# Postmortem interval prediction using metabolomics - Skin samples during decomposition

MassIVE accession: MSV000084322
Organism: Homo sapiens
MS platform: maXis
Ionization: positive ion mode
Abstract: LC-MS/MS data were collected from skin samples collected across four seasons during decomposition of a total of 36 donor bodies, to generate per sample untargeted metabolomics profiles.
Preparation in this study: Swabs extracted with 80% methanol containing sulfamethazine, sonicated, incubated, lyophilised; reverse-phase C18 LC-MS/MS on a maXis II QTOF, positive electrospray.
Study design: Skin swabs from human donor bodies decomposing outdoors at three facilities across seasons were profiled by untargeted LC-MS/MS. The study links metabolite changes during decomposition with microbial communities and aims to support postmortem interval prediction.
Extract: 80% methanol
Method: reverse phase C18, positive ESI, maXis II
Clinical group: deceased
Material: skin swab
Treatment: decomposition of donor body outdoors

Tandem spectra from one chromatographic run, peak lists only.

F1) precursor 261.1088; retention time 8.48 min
{119.081, 11}
{261.106, 100}

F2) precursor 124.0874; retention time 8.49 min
{123.091, 14}
{123.958, 4}
{123.972, 5}
{124.038, 5}
{124.063, 19}
{124.088, 100}

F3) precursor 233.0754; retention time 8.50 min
{164.625, 100}

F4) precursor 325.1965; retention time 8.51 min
{95.087, 85}
{171.131, 65}
{265.247, 44}
{283.270, 100}
{285.270, 60}
{307.290, 32}
{309.192, 42}

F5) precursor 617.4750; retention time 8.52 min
{199.153, 10}
{319.162, 9}
{319.228, 31}
{320.228, 25}
{321.240, 12}
{335.220, 15}
{411.369, 9}
{427.356, 10}
{428.348, 8}
{597.440, 9}
{614.446, 10}
{615.353, 16}
{615.461, 100}
{617.469, 93}

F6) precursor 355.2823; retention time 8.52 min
{156.071, 34}
{222.038, 100}
{263.235, 22}
{265.212, 40}
{277.167, 25}
{288.186, 59}
{312.329, 28}
{338.355, 40}
{353.291, 71}

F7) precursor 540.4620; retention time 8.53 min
{91.055, 39}
{97.111, 37}
{121.068, 40}
{121.101, 45}
{147.104, 59}
{157.109, 61}
{201.119, 41}
{223.154, 42}
{283.250, 57}
{311.222, 44}
{496.324, 49}
{525.381, 39}
{537.401, 60}
{538.388, 100}

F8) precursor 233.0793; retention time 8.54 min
{191.089, 9}
{205.129, 10}
{233.076, 100}

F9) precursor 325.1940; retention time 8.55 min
{168.112, 13}
{173.973, 14}
{256.244, 15}
{290.300, 15}
{323.217, 9}
{323.267, 9}
{325.193, 100}

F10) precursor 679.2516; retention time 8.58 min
{284.229, 9}
{285.204, 9}
{294.193, 11}
{337.105, 50}
{338.106, 11}
{364.182, 9}
{365.133, 100}
{366.136, 34}
{489.355, 10}
{517.350, 11}
{676.476, 19}
{676.520, 16}
{677.477, 49}
{677.568, 12}

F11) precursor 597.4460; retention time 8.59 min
{137.107, 22}
{173.137, 23}
{179.151, 21}
{221.181, 24}
{252.204, 23}
{255.213, 26}
{277.193, 26}
{283.135, 22}
{297.238, 23}
{405.340, 24}
{423.355, 100}
{424.372, 28}
{594.485, 40}
{597.451, 44}

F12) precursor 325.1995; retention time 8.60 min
{171.121, 9}
{207.195, 11}
{227.179, 17}
{256.237, 8}
{271.259, 15}
{273.183, 12}
{289.246, 12}
{323.146, 12}
{323.235, 11}
{325.195, 100}

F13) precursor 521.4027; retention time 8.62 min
{109.102, 20}
{123.121, 14}
{163.144, 13}
{173.093, 18}
{175.141, 13}
{207.204, 14}
{224.206, 19}
{240.144, 35}
{263.232, 17}
{319.214, 16}
{321.243, 22}
{337.202, 13}
{519.312, 16}
{519.403, 100}

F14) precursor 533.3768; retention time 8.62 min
{98.049, 13}
{108.052, 10}
{109.097, 9}
{117.097, 12}
{137.136, 11}
{160.079, 11}
{176.106, 10}
{239.175, 10}
{277.217, 18}
{283.265, 9}
{383.284, 10}
{531.340, 14}
{531.387, 18}
{533.383, 100}

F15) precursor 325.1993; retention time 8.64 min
{151.101, 100}
{177.166, 41}
{200.204, 73}
{242.247, 84}
{254.147, 27}
{309.100, 60}
{309.239, 59}

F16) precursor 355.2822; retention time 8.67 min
{133.078, 13}
{157.091, 12}
{185.134, 8}
{212.217, 8}
{243.217, 15}
{256.219, 9}
{278.229, 9}
{279.233, 10}
{295.301, 16}
{337.231, 12}
{353.199, 8}
{353.234, 9}
{355.284, 100}

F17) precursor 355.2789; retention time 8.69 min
{158.163, 13}
{159.144, 13}
{159.164, 14}
{284.236, 16}
{284.292, 100}
{285.295, 42}
{286.124, 5}
{295.302, 13}
{313.261, 12}
{313.305, 14}
{319.216, 6}
{331.318, 8}
{335.907, 8}
{353.263, 12}

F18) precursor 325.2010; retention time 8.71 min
{199.878, 12}
{208.179, 23}
{213.178, 27}
{285.190, 22}
{290.152, 12}
{291.194, 20}
{293.201, 10}
{293.818, 4}
{306.186, 15}
{325.198, 100}

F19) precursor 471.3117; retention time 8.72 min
{111.113, 12}
{153.151, 8}
{199.127, 13}
{200.100, 8}
{221.124, 8}
{243.143, 8}
{272.168, 7}
{397.347, 8}
{431.378, 13}
{453.490, 10}
{468.357, 9}
{469.337, 7}
{469.369, 9}
{471.311, 100}

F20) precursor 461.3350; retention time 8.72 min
{123.121, 30}
{139.115, 27}
{149.068, 34}
{167.111, 31}
{199.098, 28}
{204.107, 28}
{217.192, 37}
{225.045, 34}
{227.056, 28}
{303.223, 100}
{443.316, 34}
{445.357, 31}
{459.324, 33}
{459.390, 44}

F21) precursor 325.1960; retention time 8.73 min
{135.123, 18}
{150.104, 12}
{229.163, 9}
{242.158, 8}
{277.174, 12}
{279.905, 14}
{306.253, 9}
{307.179, 13}
{307.230, 9}
{307.265, 11}
{323.154, 10}
{323.194, 13}
{323.242, 13}
{325.200, 100}

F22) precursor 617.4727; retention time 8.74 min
{205.189, 16}
{317.204, 29}
{318.209, 11}
{319.225, 12}
{321.254, 14}
{335.223, 17}
{336.214, 13}
{426.360, 11}
{455.398, 11}
{614.435, 12}
{614.488, 11}
{615.427, 48}
{615.460, 68}
{617.475, 100}

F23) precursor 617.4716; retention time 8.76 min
{109.097, 23}
{189.115, 18}
{197.079, 26}
{317.200, 24}
{321.239, 34}
{333.160, 24}
{334.174, 20}
{335.186, 28}
{335.220, 27}
{411.301, 21}
{411.353, 22}
{430.349, 18}
{615.453, 100}
{615.497, 62}

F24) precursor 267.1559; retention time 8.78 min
{135.078, 60}
{171.096, 70}
{249.154, 100}
{249.187, 26}

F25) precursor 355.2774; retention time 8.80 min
{111.117, 100}
{133.105, 36}
{137.128, 58}
{171.118, 33}
{222.048, 56}
{251.233, 39}
{253.274, 28}
{337.244, 41}
{339.306, 47}
{349.268, 36}
{353.205, 35}
{353.252, 68}
{353.300, 25}

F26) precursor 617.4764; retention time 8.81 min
{117.096, 5}
{157.072, 5}
{195.100, 5}
{319.223, 11}
{320.211, 7}
{321.248, 6}
{333.212, 5}
{335.222, 31}
{336.223, 8}
{336.266, 5}
{614.435, 8}
{615.403, 13}
{615.471, 20}
{617.475, 100}

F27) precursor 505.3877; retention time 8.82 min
{94.074, 5}
{95.063, 5}
{96.087, 5}
{171.140, 4}
{188.085, 4}
{223.172, 7}
{241.183, 5}
{244.228, 14}
{245.228, 5}
{279.222, 6}
{489.430, 9}
{490.387, 4}
{503.342, 5}
{505.383, 100}

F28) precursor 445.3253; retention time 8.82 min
{123.085, 17}
{187.117, 18}
{203.182, 18}
{218.160, 18}
{259.026, 38}
{289.100, 18}
{315.066, 17}
{389.164, 20}
{409.360, 20}
{427.353, 23}
{428.348, 20}
{443.343, 56}
{443.393, 40}
{445.325, 100}

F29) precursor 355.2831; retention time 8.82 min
{155.110, 13}
{217.142, 5}
{222.052, 15}
{299.247, 9}
{353.376, 8}
{355.280, 100}

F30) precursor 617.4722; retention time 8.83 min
{164.075, 13}
{177.042, 13}
{195.102, 35}
{203.083, 15}
{247.172, 14}
{333.176, 25}
{335.162, 23}
{335.218, 100}
{337.258, 19}
{411.366, 29}
{446.282, 15}
{614.440, 21}
{615.444, 61}
{615.706, 13}

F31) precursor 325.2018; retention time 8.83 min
{97.090, 32}
{175.114, 7}
{177.157, 12}
{195.099, 21}
{265.248, 25}
{323.106, 27}
{323.257, 18}
{323.290, 15}
{325.198, 100}

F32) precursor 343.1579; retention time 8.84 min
{105.031, 11}
{105.044, 5}
{109.109, 7}
{125.062, 7}
{163.077, 100}
{164.070, 5}
{207.113, 5}
{234.941, 9}
{244.152, 6}
{287.177, 9}
{306.250, 6}
{337.077, 8}
{341.055, 6}
{341.263, 7}

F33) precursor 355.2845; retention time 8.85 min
{171.120, 70}
{177.155, 64}
{244.199, 63}
{312.327, 28}
{313.319, 70}
{321.198, 67}
{327.162, 100}
{339.225, 86}
{353.171, 97}

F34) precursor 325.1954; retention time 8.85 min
{155.041, 11}
{171.976, 17}
{175.116, 13}
{187.074, 13}
{228.183, 10}
{261.267, 14}
{268.263, 13}
{296.334, 17}
{307.262, 14}
{308.259, 22}
{309.179, 16}
{323.171, 13}
{325.196, 100}

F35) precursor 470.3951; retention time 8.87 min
{150.095, 10}
{185.139, 9}
{195.141, 11}
{199.141, 10}
{213.147, 27}
{299.225, 11}
{312.225, 8}
{357.314, 10}
{411.318, 9}
{411.359, 13}
{412.372, 8}
{429.368, 100}
{430.379, 29}
{468.405, 8}

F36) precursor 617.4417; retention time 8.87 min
{172.120, 8}
{277.178, 10}
{319.268, 8}
{320.242, 10}
{333.177, 14}
{335.194, 8}
{335.226, 8}
{335.258, 11}
{337.273, 10}
{614.447, 8}
{615.375, 9}
{615.423, 16}
{615.465, 34}
{617.433, 100}

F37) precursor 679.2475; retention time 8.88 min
{151.137, 8}
{285.232, 10}
{337.065, 10}
{337.104, 49}
{365.078, 20}
{365.134, 100}
{366.132, 27}
{495.275, 9}
{607.388, 9}
{663.451, 19}
{676.505, 14}
{677.472, 17}
{677.533, 12}
{677.584, 8}

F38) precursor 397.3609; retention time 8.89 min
{107.087, 12}
{123.115, 8}
{137.131, 8}
{156.141, 7}
{163.135, 6}
{181.195, 6}
{199.081, 6}
{217.191, 7}
{227.181, 7}
{277.218, 7}
{291.308, 12}
{309.314, 100}
{310.325, 19}
{395.366, 33}

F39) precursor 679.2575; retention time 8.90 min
{177.167, 7}
{337.106, 34}
{338.116, 19}
{363.229, 7}
{365.135, 100}
{366.143, 29}
{394.233, 8}
{439.209, 8}
{641.498, 9}
{664.396, 10}
{676.518, 15}
{677.458, 18}
{677.495, 22}
{677.581, 11}

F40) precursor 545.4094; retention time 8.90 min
{95.090, 11}
{113.076, 13}
{163.104, 12}
{177.126, 17}
{177.168, 10}
{189.098, 11}
{261.144, 100}
{262.135, 15}
{262.161, 16}
{263.235, 10}
{337.122, 12}
{364.205, 12}
{526.431, 13}
{543.412, 10}

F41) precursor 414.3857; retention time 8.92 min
{85.093, 9}
{95.085, 6}
{109.094, 7}
{123.094, 6}
{123.117, 6}
{166.176, 5}
{183.175, 19}
{207.199, 5}
{213.158, 5}
{291.280, 5}
{309.315, 100}
{310.322, 16}
{311.308, 7}
{311.339, 6}

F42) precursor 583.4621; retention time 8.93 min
{219.137, 22}
{267.197, 19}
{273.255, 24}
{279.225, 23}
{283.267, 24}
{397.356, 24}
{411.361, 53}
{423.340, 49}
{424.375, 19}
{565.311, 20}
{580.492, 19}
{581.443, 34}
{581.477, 28}
{583.460, 100}

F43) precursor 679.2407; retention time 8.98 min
{185.153, 23}
{191.108, 22}
{278.213, 22}
{337.101, 71}
{338.127, 38}
{365.134, 100}
{366.118, 33}
{366.146, 42}
{421.225, 29}
{642.611, 25}
{675.551, 22}
{676.507, 38}
{677.458, 74}
{677.527, 34}

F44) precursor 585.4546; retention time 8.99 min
{104.066, 12}
{138.078, 8}
{185.148, 10}
{202.172, 11}
{265.154, 9}
{319.255, 8}
{333.188, 9}
{383.331, 10}
{397.348, 33}
{411.359, 100}
{412.299, 18}
{412.362, 82}
{583.347, 8}
{583.464, 44}

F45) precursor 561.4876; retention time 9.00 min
{107.078, 16}
{123.117, 18}
{137.100, 16}
{181.115, 16}
{185.156, 23}
{209.124, 17}
{238.181, 16}
{277.219, 36}
{278.218, 26}
{279.154, 17}
{279.230, 100}
{280.228, 26}
{541.446, 16}
{559.395, 30}

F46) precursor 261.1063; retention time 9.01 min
{142.087, 100}
{205.072, 88}
{227.155, 77}

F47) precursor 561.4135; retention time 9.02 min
{123.111, 8}
{209.140, 9}
{232.219, 8}
{261.143, 8}
{275.120, 9}
{277.175, 8}
{277.211, 11}
{278.212, 9}
{279.233, 25}
{306.271, 8}
{543.477, 8}
{559.398, 15}
{559.457, 13}
{561.418, 100}

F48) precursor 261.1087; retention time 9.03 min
{163.151, 8}
{261.108, 100}

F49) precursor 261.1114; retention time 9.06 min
{207.139, 17}
{227.173, 11}
{245.140, 11}
{253.916, 9}
{261.111, 100}

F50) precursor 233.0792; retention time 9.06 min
{232.137, 5}
{233.020, 18}
{233.077, 100}
{233.180, 6}

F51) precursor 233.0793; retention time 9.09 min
{191.142, 9}
{233.082, 100}

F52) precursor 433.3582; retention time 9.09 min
{131.073, 100}
{148.068, 62}
{165.121, 49}
{175.129, 65}
{234.142, 64}
{239.166, 63}
{301.149, 50}
{315.271, 48}
{371.312, 56}
{388.045, 59}
{413.369, 41}
{431.040, 43}
{431.340, 70}
{431.369, 100}

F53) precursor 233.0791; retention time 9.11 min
{233.016, 12}
{233.033, 11}
{233.081, 100}
{233.126, 10}

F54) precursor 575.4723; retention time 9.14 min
{179.136, 31}
{189.115, 45}
{263.247, 22}
{277.186, 23}
{277.216, 48}
{280.240, 26}
{291.193, 21}
{295.225, 25}
{317.201, 28}
{337.110, 24}
{365.134, 40}
{573.406, 45}
{573.445, 100}
{575.470, 46}

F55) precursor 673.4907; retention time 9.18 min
{154.091, 16}
{307.282, 18}
{335.216, 36}
{391.261, 18}
{392.247, 30}
{420.238, 17}
{489.369, 19}
{572.358, 16}
{585.412, 81}
{586.395, 34}
{587.404, 16}
{656.496, 21}
{671.488, 59}
{673.489, 100}

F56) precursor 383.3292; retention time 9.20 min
{96.091, 7}
{105.073, 8}
{106.072, 7}
{131.070, 8}
{149.136, 7}
{164.157, 8}
{177.127, 9}
{177.162, 7}
{244.215, 9}
{247.201, 17}
{247.236, 16}
{312.332, 18}
{381.129, 13}
{383.328, 100}

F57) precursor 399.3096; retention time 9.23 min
{107.090, 87}
{127.150, 92}
{147.098, 71}
{181.158, 100}
{186.121, 48}
{211.964, 27}
{229.154, 73}
{320.199, 81}
{338.117, 40}
{338.350, 71}
{353.121, 79}
{383.351, 40}
{397.332, 94}

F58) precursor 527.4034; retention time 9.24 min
{100.034, 6}
{191.142, 7}
{195.090, 6}
{213.112, 6}
{245.152, 9}
{258.149, 7}
{339.214, 6}
{358.925, 6}
{509.386, 6}
{511.274, 6}
{511.416, 6}
{524.492, 7}
{525.437, 11}
{527.405, 100}

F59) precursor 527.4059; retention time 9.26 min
{168.098, 7}
{172.131, 7}
{214.131, 6}
{240.143, 8}
{245.220, 8}
{251.241, 8}
{259.198, 9}
{266.233, 6}
{301.206, 8}
{493.412, 7}
{524.574, 8}
{525.351, 12}
{525.450, 18}
{527.406, 100}

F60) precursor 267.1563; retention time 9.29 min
{153.101, 55}
{165.009, 100}
{189.105, 88}
{195.115, 23}
{207.157, 88}
{249.140, 84}
